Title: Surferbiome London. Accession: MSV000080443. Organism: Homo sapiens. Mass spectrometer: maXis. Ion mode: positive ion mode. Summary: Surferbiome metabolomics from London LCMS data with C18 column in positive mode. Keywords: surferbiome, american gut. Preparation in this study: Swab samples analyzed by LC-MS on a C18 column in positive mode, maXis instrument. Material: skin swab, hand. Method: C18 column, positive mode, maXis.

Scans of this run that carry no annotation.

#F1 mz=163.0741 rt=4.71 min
102.9688, 8 | 105.0312, 43 | 106.0373, 11 | 129.0648, 12
142.1390, 6 | 144.0222, 10 | 163.0753, 100

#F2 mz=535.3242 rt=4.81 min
135.0830, 8 | 143.1054, 14 | 177.1090, 8 | 183.0999, 15
189.0933, 8 | 191.1017, 8 | 253.1754, 13 | 269.1345, 10
273.2112, 9 | 277.1451, 10 | 284.1883, 10 | 295.1545, 16
329.1724, 8 | 329.3383, 9 | 337.1065, 13 | 373.1739, 8
417.2116, 10 | 457.2516, 8 | 481.2932, 10 | 483.3033, 8
501.3159, 15 | 514.3295, 8 | 517.2938, 14 | 517.2994, 12
518.3176, 20 | 519.3188, 12 | 533.3036, 26 | 535.3230, 100

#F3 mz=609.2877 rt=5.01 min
135.0789, 9 | 151.1139, 8 | 172.1103, 8 | 199.1289, 14
207.0991, 9 | 209.0764, 7 | 227.1278, 15 | 245.1382, 8
294.2415, 11 | 303.1528, 8 | 337.1031, 18 | 365.1430, 7
383.2125, 7 | 397.1828, 7 | 417.2487, 9 | 422.1910, 7
423.2009, 20 | 424.1976, 7 | 438.2526, 7 | 554.3580, 7
572.3059, 8 | 573.3354, 8 | 593.3330, 10 | 594.3390, 6
607.3062, 24 | 607.3333, 13 | 607.3415, 15 | 609.2894, 100

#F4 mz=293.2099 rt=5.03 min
99.0798, 33 | 105.0733, 36 | 107.0867, 28 | 125.0921, 40
133.0988, 28 | 137.1308, 31 | 147.1147, 33 | 148.1119, 35
149.0925, 30 | 169.1218, 28 | 177.0797, 30 | 177.1247, 49
183.1003, 31 | 187.1111, 42 | 187.1437, 37 | 191.1378, 28
195.0629, 28 | 221.1837, 35 | 224.2005, 28 | 237.1144, 34
257.1868, 43 | 257.2115, 43 | 259.2107, 32 | 275.1310, 54
275.1976, 88 | 276.2241, 34 | 277.2162, 50 | 293.2121, 100

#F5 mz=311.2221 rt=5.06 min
99.0394, 37 | 109.1023, 66 | 111.0426, 38 | 121.0995, 51
125.0924, 59 | 129.8491, 36 | 131.0888, 37 | 133.1014, 38
138.0920, 37 | 139.1124, 60 | 151.1091, 44 | 155.1053, 46
157.0850, 50 | 159.1119, 35 | 167.1073, 38 | 177.1248, 38
195.0992, 100 | 215.0278, 36 | 228.1632, 50 | 237.1850, 36
239.0592, 37 | 275.2024, 63 | 276.2101, 53 | 277.2157, 39
278.1055, 45 | 291.2017, 41 | 293.2128, 75 | 311.2231, 92

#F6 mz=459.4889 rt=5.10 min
99.0414, 3 | 118.0844, 3 | 119.0823, 4 | 121.0623, 4
151.1115, 4 | 155.1010, 3 | 172.1048, 3 | 176.0945, 3
187.0802, 4 | 212.2353, 4 | 230.2480, 100 | 231.2494, 26
233.0807, 4 | 247.1326, 3 | 396.1972, 3 | 404.2900, 3
412.2829, 3 | 427.2644, 3 | 439.2617, 4 | 457.2497, 3
459.4888, 30

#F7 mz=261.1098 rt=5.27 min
99.0771, 9 | 101.0576, 9 | 107.0469, 11 | 109.0990, 14
113.0606, 7 | 125.0914, 6 | 135.0120, 7 | 159.1100, 10
171.1158, 10 | 177.1011, 7 | 181.0968, 7 | 183.0979, 10
185.1289, 9 | 189.1398, 6 | 191.1490, 9 | 194.9133, 10
196.1057, 6 | 203.0870, 6 | 209.1527, 9 | 217.0439, 10
224.1710, 9 | 225.1870, 7 | 227.1601, 6 | 227.1931, 7
243.1246, 12 | 245.1387, 8 | 258.9998, 10 | 261.1117, 100

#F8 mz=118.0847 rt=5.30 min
117.6507, 20 | 118.0607, 22 | 118.0864, 100 | 118.1190, 19

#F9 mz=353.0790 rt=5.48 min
99.0809, 32 | 103.0717, 32 | 105.0333, 34 | 113.0964, 33
123.1159, 31 | 125.0356, 26 | 145.1025, 25 | 152.1112, 26
155.0687, 29 | 155.1059, 33 | 175.1276, 26 | 185.1313, 25
193.1243, 28 | 194.1533, 23 | 197.0809, 24 | 233.1457, 23
233.1913, 24 | 245.1987, 25 | 249.1113, 25 | 250.2200, 30
255.1620, 23 | 263.1620, 29 | 336.2713, 25 | 337.2303, 27
337.2635, 23 | 338.2755, 30 | 348.8200, 26 | 353.0798, 100

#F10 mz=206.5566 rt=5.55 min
74.9755, 22 | 105.0328, 100 | 105.0509, 29 | 106.0331, 7
121.0618, 6 | 124.0794, 22 | 128.9625, 21 | 132.9525, 20
160.9866, 17 | 163.0784, 27 | 165.1130, 19 | 166.1004, 26
175.8887, 18 | 179.0020, 42 | 182.9765, 22 | 189.1641, 17
195.0470, 43 | 197.0100, 18 | 204.0538, 19 | 204.1845, 5

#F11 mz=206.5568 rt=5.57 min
88.9613, 7 | 105.0328, 100 | 106.0373, 5 | 135.1112, 17
151.9778, 20 | 160.9883, 44 | 165.1131, 11 | 179.0005, 29
184.0026, 21 | 189.1315, 19 | 194.0538, 16 | 194.9492, 5
195.0502, 68 | 195.1019, 28 | 196.1417, 11 | 197.0097, 84
198.0114, 9 | 204.0569, 24 | 205.0092, 4

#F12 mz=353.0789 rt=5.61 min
81.0726, 44 | 95.0815, 51 | 97.1022, 56 | 110.0310, 49
115.0624, 56 | 121.1016, 55 | 133.0992, 63 | 135.1148, 44
151.0772, 47 | 161.0968, 61 | 173.1340, 48 | 185.0258, 48
199.1148, 44 | 210.1497, 47 | 229.1745, 46 | 233.0776, 100
257.1249, 44 | 261.2197, 59 | 263.0943, 45 | 263.2200, 45
291.2360, 53 | 300.1353, 52 | 319.2150, 47 | 333.2417, 63
337.2501, 65 | 349.2136, 47 | 351.2131, 52 | 353.0815, 76

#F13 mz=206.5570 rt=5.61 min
99.0848, 41 | 105.0320, 100 | 107.0468, 34 | 109.0739, 24
111.0760, 34 | 144.9756, 13 | 149.0948, 42 | 160.9921, 60
161.1296, 34 | 163.0657, 25 | 167.0496, 37 | 179.0004, 26
181.0884, 30 | 187.1246, 14 | 195.0498, 84 | 197.0125, 54
204.0552, 41

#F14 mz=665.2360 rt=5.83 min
150.0649, 6 | 161.9963, 4 | 165.0889, 6 | 227.1358, 5
237.1113, 4 | 253.2175, 5 | 267.0568, 6 | 285.0683, 6
287.1841, 6 | 337.1055, 71 | 338.1108, 22 | 351.1219, 100
352.1272, 23 | 353.0769, 10 | 353.1253, 6 | 355.1489, 13
356.1528, 7 | 357.1480, 5 | 378.2245, 5 | 395.2020, 5
469.0381, 5 | 469.3320, 4 | 505.3371, 5 | 575.7987, 5
645.3920, 6 | 663.2538, 10 | 663.3336, 7 | 663.4170, 17

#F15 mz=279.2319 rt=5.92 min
91.0545, 12 | 95.0858, 21 | 97.1003, 17 | 109.0986, 22
123.1158, 14 | 129.0483, 12 | 137.0915, 21 | 137.1520, 12
143.1051, 15 | 159.8327, 13 | 166.1336, 12 | 167.0824, 12
168.1072, 13 | 169.1010, 12 | 183.9835, 14 | 195.0812, 22
195.1366, 16 | 196.0802, 13 | 196.1025, 16 | 204.0850, 14
223.0742, 21 | 233.1324, 23 | 239.1295, 14 | 248.1176, 15
251.0690, 40 | 252.0686, 13 | 269.0764, 12 | 279.2333, 100

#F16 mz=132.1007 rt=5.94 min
83.8780, 7 | 86.0962, 100 | 105.1385, 17 | 113.9651, 7
132.1022, 86

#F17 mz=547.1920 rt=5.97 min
130.0551, 13 | 131.0704, 12 | 133.0849, 23 | 133.1039, 12
147.1135, 36 | 154.8558, 13 | 188.1019, 13 | 207.1176, 14
213.1161, 13 | 214.1137, 17 | 221.1412, 25 | 227.1247, 24
233.0792, 18 | 242.0957, 13 | 246.1436, 13 | 268.2066, 12
321.0536, 12 | 337.1038, 100 | 338.1091, 13 | 361.2355, 15
386.2338, 13 | 493.3529, 15 | 530.3453, 15 | 531.3594, 14
544.3298, 16 | 544.4294, 13 | 545.3181, 13 | 545.3500, 16

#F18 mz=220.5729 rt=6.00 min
105.0316, 99 | 105.0488, 29 | 105.0712, 6 | 106.0403, 28
108.9535, 26 | 109.0718, 26 | 146.0978, 20 | 159.1022, 27
160.9889, 57 | 179.0095, 23 | 180.0066, 15 | 180.0306, 7
197.0100, 81 | 200.9830, 26 | 203.1830, 22 | 209.0642, 100
210.0721, 33 | 215.0234, 37 | 218.0708, 47

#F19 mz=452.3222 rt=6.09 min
107.0633, 23 | 107.0798, 22 | 145.1204, 28 | 146.0740, 21
155.0697, 19 | 157.0835, 32 | 160.9960, 18 | 163.1355, 22
164.0777, 20 | 171.1182, 20 | 176.9846, 22 | 183.0977, 20
210.1903, 21 | 215.8126, 18 | 229.1386, 20 | 245.1398, 20
259.1581, 27 | 274.1680, 28 | 284.1848, 22 | 295.0723, 19
317.1954, 83 | 338.2064, 22 | 435.2949, 100 | 437.3004, 28
437.3438, 52 | 438.3444, 19 | 445.1208, 21 | 450.2601, 19

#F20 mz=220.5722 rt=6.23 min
101.8804, 13 | 102.0591, 16 | 105.0147, 22 | 105.0330, 100
106.0350, 33 | 107.0365, 11 | 109.0988, 9 | 119.0692, 15
128.9580, 18 | 157.1151, 19 | 160.9944, 19 | 161.9912, 14
162.0924, 14 | 163.0741, 44 | 163.1495, 16 | 179.0056, 11
182.9712, 14 | 184.0051, 12 | 197.0184, 16 | 198.0184, 19
200.9873, 12 | 201.9890, 13 | 204.1844, 12 | 209.0332, 15
209.0646, 71 | 209.1539, 20 | 215.0179, 21 | 218.0737, 18

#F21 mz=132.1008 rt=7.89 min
86.0941, 45 | 110.0101, 13 | 113.9626, 10 | 122.0177, 4
132.1004, 100

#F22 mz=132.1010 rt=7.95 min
86.0945, 100 | 112.8450, 6 | 132.1017, 81

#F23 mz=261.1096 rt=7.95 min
139.0725, 12 | 143.1029, 12 | 174.1295, 14 | 226.1454, 10
227.1718, 14 | 228.1256, 9 | 236.8207, 11 | 243.2263, 15
244.1262, 6 | 259.1148, 10 | 261.1107, 100

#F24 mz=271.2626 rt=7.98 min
83.0805, 5 | 83.9361, 8 | 84.0600, 23 | 85.0966, 12
89.0579, 40 | 97.9265, 29 | 101.0613, 24 | 112.1132, 25
121.1014, 27 | 124.1191, 23 | 131.1089, 27 | 134.1307, 20
137.1332, 18 | 141.1262, 21 | 153.0895, 23 | 177.1693, 36
229.1530, 6 | 229.2102, 29 | 231.1283, 28 | 237.1201, 18
237.2241, 11 | 251.2331, 29 | 255.1584, 28 | 267.0552, 14
271.2643, 100

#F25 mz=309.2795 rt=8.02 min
97.0612, 54 | 109.1155, 72 | 117.0735, 61 | 123.1204, 56
124.1283, 62 | 125.1376, 89 | 135.1159, 54 | 137.0661, 57
140.1530, 57 | 147.1129, 100 | 148.1233, 55 | 151.1433, 71
152.1143, 75 | 161.0970, 58 | 163.1471, 54 | 165.1259, 57
175.1462, 69 | 179.1438, 59 | 180.0709, 59 | 195.1741, 63
210.2163, 61 | 221.2607, 57 | 247.2546, 77 | 263.2372, 79
275.2784, 59 | 291.2654, 91 | 293.2085, 59 | 309.2812, 54

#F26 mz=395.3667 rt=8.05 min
85.1004, 42 | 89.0569, 54 | 105.0733, 49 | 107.0694, 39
111.1141, 40 | 120.0866, 42 | 133.0969, 80 | 136.1181, 42
147.1178, 69 | 157.0997, 36 | 160.1169, 37 | 173.1289, 36
188.8745, 38 | 195.1258, 96 | 199.1486, 43 | 201.1650, 69
219.2132, 36 | 229.2093, 46 | 253.1951, 36 | 281.2301, 42
285.2546, 37 | 295.2549, 55 | 347.0737, 40 | 377.3250, 46
377.3862, 39 | 379.3418, 43 | 393.3547, 100 | 395.3645, 99

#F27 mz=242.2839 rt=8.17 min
85.1133, 18 | 105.0286, 4 | 128.0433, 14 | 141.0062, 24
167.1090, 20 | 169.0935, 25 | 191.1654, 19 | 223.1304, 13
225.7869, 9 | 227.1331, 18 | 242.2854, 100

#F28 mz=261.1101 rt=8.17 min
93.0649, 16 | 95.0817, 16 | 111.0804, 12 | 111.1118, 12
124.9136, 15 | 165.1285, 18 | 209.1111, 15 | 244.1232, 17
244.1605, 10 | 245.1835, 9 | 261.1112, 100

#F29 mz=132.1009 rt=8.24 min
86.0941, 89 | 87.0981, 20 | 111.0196, 26 | 122.0222, 21
132.1016, 100

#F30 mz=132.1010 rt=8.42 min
75.9374, 2 | 85.9222, 15 | 86.0968, 49 | 106.9914, 17
116.9703, 12 | 118.9696, 16 | 132.1013, 100

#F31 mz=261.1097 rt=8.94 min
99.0453, 2 | 121.0995, 7 | 158.9594, 7 | 167.1063, 7
168.1203, 7 | 178.8831, 8 | 184.0969, 4 | 205.1202, 9
209.1530, 10 | 217.1901, 8 | 227.1718, 5 | 230.1718, 1
259.3068, 4 | 261.1099, 100

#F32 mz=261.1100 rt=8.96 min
119.0976, 10 | 126.0225, 9 | 128.0816, 9 | 156.1700, 6
184.0999, 7 | 185.1235, 11 | 202.1024, 7 | 207.1324, 12
216.0289, 4 | 221.0332, 5 | 245.1431, 6 | 259.1278, 7
261.1106, 100

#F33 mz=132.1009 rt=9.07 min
86.0949, 85 | 87.0979, 17 | 115.9618, 33 | 126.9634, 7
132.1022, 100

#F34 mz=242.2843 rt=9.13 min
99.0414, 1 | 105.0306, 7 | 132.9640, 7 | 176.0576, 6
183.1434, 6 | 189.1347, 7 | 203.0529, 4 | 205.1942, 6
239.1698, 2 | 242.2859, 100

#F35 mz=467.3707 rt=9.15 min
89.0552, 8 | 90.1126, 10 | 115.0734, 7 | 115.1096, 12
141.0229, 7 | 149.0540, 10 | 153.1000, 8 | 171.1393, 8
179.1068, 8 | 195.1383, 11 | 205.1092, 6 | 212.2360, 9
264.9069, 8 | 266.0632, 9 | 338.1132, 7 | 349.1853, 7
355.2096, 9 | 360.2966, 7 | 365.1386, 7 | 399.3139, 7
411.2026, 7 | 421.3600, 10 | 422.3582, 11 | 425.4236, 11
447.3976, 7 | 465.3254, 7 | 465.3723, 30 | 467.3708, 100

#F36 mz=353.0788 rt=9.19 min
89.0587, 5 | 115.1072, 18 | 169.1553, 21 | 175.1354, 16
197.0780, 16 | 197.1394, 16 | 205.0830, 11 | 243.0401, 11
243.9179, 12 | 249.9653, 4 | 265.1424, 17 | 267.1530, 11
268.0830, 13 | 290.3398, 14 | 294.1593, 15 | 297.1398, 5
328.0187, 8 | 333.2961, 5 | 334.2875, 12 | 334.3166, 13
335.1749, 13 | 336.7453, 5 | 351.1789, 12 | 351.2126, 100
353.0755, 36

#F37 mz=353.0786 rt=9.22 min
87.9646, 13 | 128.1555, 16 | 134.0870, 9 | 138.0497, 13
144.0769, 13 | 151.0942, 17 | 152.0952, 10 | 197.1588, 11
212.0384, 12 | 226.9570, 9 | 231.2101, 11 | 233.0788, 10
244.8967, 14 | 281.0898, 13 | 284.8080, 9 | 295.9997, 12
317.3175, 11 | 333.1725, 16 | 334.2984, 25 | 335.3385, 11
337.2341, 13 | 339.2191, 12 | 340.6925, 10 | 351.0992, 9
351.1494, 14 | 351.2139, 100 | 351.3340, 13 | 353.0785, 34

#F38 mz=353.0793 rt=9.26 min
103.0737, 13 | 126.0691, 10 | 151.0992, 11 | 152.1002, 17
216.9264, 13 | 217.0422, 13 | 217.0699, 14 | 223.1391, 11
226.9560, 14 | 229.0451, 14 | 275.1561, 12 | 307.1460, 7
307.2435, 8 | 308.8309, 14 | 315.9277, 13 | 333.2018, 10
334.2985, 9 | 351.1163, 13 | 351.1766, 18 | 351.2159, 100
353.0820, 36

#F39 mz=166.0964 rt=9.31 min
86.0991, 3 | 86.1175, 3 | 107.0618, 10 | 107.8751, 7
112.9717, 9 | 121.0600, 13 | 124.0864, 62 | 125.0774, 13
126.1539, 9 | 148.0820, 10 | 166.0972, 100

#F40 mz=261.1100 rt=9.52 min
74.9876, 12 | 82.9429, 5 | 90.9731, 10 | 100.9656, 9
114.1284, 1 | 114.9559, 8 | 123.0631, 9 | 133.0970, 12
137.1057, 8 | 139.0772, 10 | 171.9852, 8 | 172.1234, 11
179.1039, 10 | 187.1248, 9 | 207.1376, 9 | 209.1570, 8
218.1404, 8 | 221.0626, 14 | 222.1664, 8 | 225.1451, 14
227.1689, 8 | 227.2738, 5 | 243.1241, 13 | 244.8940, 5
245.2456, 6 | 261.1132, 100

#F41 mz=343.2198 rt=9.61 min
89.0738, 16 | 91.0719, 11 | 105.0521, 34 | 133.1360, 11
156.1722, 15 | 163.1049, 100 | 164.1109, 38 | 165.1138, 11
175.0163, 9 | 175.0663, 9 | 175.9882, 15 | 176.1011, 11
177.0420, 10 | 190.2023, 14 | 191.0999, 14 | 216.8888, 11
217.1172, 9 | 267.2886, 9 | 273.2366, 17 | 274.0818, 11
275.2581, 16 | 283.2342, 10 | 290.2327, 11 | 299.3115, 11
301.1302, 14 | 308.2857, 12 | 309.2324, 10 | 341.3275, 26

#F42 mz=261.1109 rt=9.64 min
90.9788, 9 | 97.0710, 8 | 113.1155, 5 | 124.0818, 9
125.0891, 12 | 126.0224, 10 | 139.0725, 14 | 139.1124, 12
149.1047, 13 | 151.1007, 20 | 158.9645, 13 | 168.0507, 1
168.1049, 12 | 169.1167, 12 | 176.1209, 9 | 203.0302, 9
203.0897, 11 | 207.1380, 9 | 209.1476, 5 | 217.1551, 9
225.1465, 13 | 261.1093, 100

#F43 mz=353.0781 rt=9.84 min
80.9472, 24 | 83.0279, 18 | 158.9665, 49 | 173.1520, 25
184.0101, 18 | 184.8875, 16 | 200.8714, 20 | 216.9240, 25
217.0812, 18 | 217.1632, 18 | 218.9185, 16 | 219.0920, 17
226.9526, 18 | 230.1410, 15 | 268.1216, 17 | 286.1847, 22
291.1832, 19 | 295.1722, 15 | 305.1281, 16 | 313.1736, 17
316.2345, 15 | 333.2047, 15 | 334.2069, 25 | 335.2143, 25
351.1157, 18 | 351.1804, 49 | 351.2124, 100 | 353.0782, 85

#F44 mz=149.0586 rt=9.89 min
80.9455, 6 | 82.9519, 11 | 105.0353, 14 | 124.9643, 7
124.9821, 12 | 127.1134, 10 | 134.9677, 7 | 149.0599, 100

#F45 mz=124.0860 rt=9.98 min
84.9554, 3 | 88.9385, 4 | 90.0726, 6 | 91.0240, 5
97.0277, 7 | 99.8519, 3 | 100.0288, 11 | 102.0268, 5
106.9409, 5 | 113.9688, 3 | 116.9657, 4 | 117.9999, 4
118.9150, 4 | 120.9833, 5 | 124.0856, 100

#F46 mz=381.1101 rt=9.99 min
90.9752, 55 | 145.0328, 19 | 174.9958, 23 | 229.0417, 27
248.9038, 23 | 250.9401, 20 | 258.9190, 22 | 266.9123, 38
282.8887, 42 | 288.8171, 19 | 288.9320, 26 | 291.8222, 30
298.8448, 20 | 298.8688, 21 | 306.8808, 26 | 319.1293, 25
332.8059, 28 | 333.1360, 26 | 337.0987, 33 | 338.8199, 21
350.1089, 22 | 356.1988, 26 | 360.8688, 22 | 364.3095, 28
365.4524, 23 | 368.8805, 19 | 376.8141, 22 | 381.1115, 100
